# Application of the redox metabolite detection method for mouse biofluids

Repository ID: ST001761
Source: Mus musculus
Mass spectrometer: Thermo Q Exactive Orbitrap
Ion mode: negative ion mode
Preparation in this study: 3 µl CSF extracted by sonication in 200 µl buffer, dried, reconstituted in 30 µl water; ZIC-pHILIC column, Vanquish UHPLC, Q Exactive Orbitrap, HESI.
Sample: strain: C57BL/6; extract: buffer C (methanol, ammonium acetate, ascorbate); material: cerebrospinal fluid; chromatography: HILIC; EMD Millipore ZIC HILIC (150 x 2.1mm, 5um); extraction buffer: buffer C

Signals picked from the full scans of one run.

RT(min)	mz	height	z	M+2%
0.46	110.025	8.3e4	-	-
0.46	130.993	2.0e4	-	-
0.48	123.009	2.0e4	-	-
0.51	258.922	8.2e4	-	-
0.51	185.119	3.2e4	-	-
0.53	282.911	3.4e4	-	-
0.53	166.958	2.0e4	-	-
0.56	166.055	2.0e5	-	-
0.56	170.083	2.2e4	-	-
0.58	140.979	8.9e4	-	-
0.58	93.019	2.8e4	-	-
0.61	327.182	3.5e4	-	-
0.61	213.143	2.3e4	-	-
0.61	138.056	2.2e4	-	-
0.63	125.097	2.7e4	-	-
0.63	162.983	2.0e4	-	-
0.66	367.360	3.9e4	-	-
0.66	194.083	2.4e4	-	-
0.68	177.093	1.7e5	-	-
0.68	116.934	5.3e4	-	-
0.68	180.990	3.2e4	-	-
0.68	313.166	2.8e4	-	-
0.68	127.004	2.1e4	-	-
0.71	121.041	2.1e4	-	-
0.73	114.020	2.2e4	-	-
0.73	221.183	2.1e4	-	-
0.73	116.036	2.0e4	-	-
0.76	147.030	9.6e4	-	-
0.78	228.932	1.7e5	-	-
0.78	114.937	9.2e4	-	-
0.78	130.932	8.8e4	-	-
0.81	76.970	2.3e5	-	-
0.81	198.955	7.8e4	-	-
0.81	199.001	2.7e4	-	-
0.81	105.056	2.6e4	-	-
0.83	95.980	1.3e5	-	-
0.83	138.942	2.3e4	-	-
0.83	178.096	2.2e4	-	-
0.83	255.221	2.0e4	-	-
0.86	115.041	1.1e5	-	-
